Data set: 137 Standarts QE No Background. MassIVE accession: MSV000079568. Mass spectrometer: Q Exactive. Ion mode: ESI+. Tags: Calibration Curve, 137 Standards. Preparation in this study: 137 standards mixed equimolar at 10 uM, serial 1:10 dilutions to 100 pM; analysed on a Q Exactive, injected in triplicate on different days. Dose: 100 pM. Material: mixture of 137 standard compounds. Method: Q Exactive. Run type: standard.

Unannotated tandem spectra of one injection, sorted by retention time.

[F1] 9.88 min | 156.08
156.0768  487,
139.0742  2472,
114.0667  898,
110.0717  9999,
98.0481  2849,
97.0768  636

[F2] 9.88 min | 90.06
88.0049  9999,
87.0047  543,
84.9464  450,
78.9997  470

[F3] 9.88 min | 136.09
136.0871  9999,
119.0608  537,
109.0766  2863,
108.0895  152,
107.0608  204,
96.0688  2348,
95.0611  3878,
94.0661  159,
94.0534  122,
93.0454  133,
83.0612  238,
82.0660  161

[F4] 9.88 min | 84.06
84.0814  1339,
84.0641  4897,
84.0563  9999,
84.0451  9359,
83.0611  101

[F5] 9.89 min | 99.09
99.0922  2922,
97.0101  807,
88.0049  2014,
82.0658  9999,
81.0706  1390,
79.0550  330

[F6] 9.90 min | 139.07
122.0717  4089,
121.1016  2082,
121.0287  4235,
116.9723  9945,
115.9645  2756,
112.0869  525,
111.0921  621,
98.9618  513,
98.0719  1719,
98.0480  9999,
97.0765  2876,
97.0647  1608,
96.0813  499,
95.0861  1268,
93.0705  1725,
83.0499  1701,
81.0705  601,
81.0453  600

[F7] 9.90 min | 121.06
121.0640  8510,
93.0705  2254,
91.0549  481,
81.0454  9999

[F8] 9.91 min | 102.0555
85.0848  9999,
85.0727  5530,
84.0815  7673,
84.0532  6001

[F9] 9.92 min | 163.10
163.0981  9999,
146.0715  1005,
145.0654  314,
140.0818  189,
136.0872  1719,
135.0807  282,
123.0796  2634,
122.0718  4072,
121.0766  666,
121.0649  275,
120.0561  217,
107.0610  221,
105.0338  267,
97.0767  709,
95.0611  584,
89.0606  204,
82.0533  1283,
81.0454  2397

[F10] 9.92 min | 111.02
97.0101  3990,
96.0689  594,
96.0561  527,
94.0656  1206,
93.0707  728,
88.0049  9999,
84.0816  368,
83.0610  580

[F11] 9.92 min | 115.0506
115.0504  4448,
98.0971  403,
98.0607  453,
98.0479  308,
97.0764  995,
97.0654  6796,
97.0402  414,
82.0533  9999,
79.0548  837

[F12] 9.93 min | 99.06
88.0049  918,
82.0658  9999,
81.0706  1067
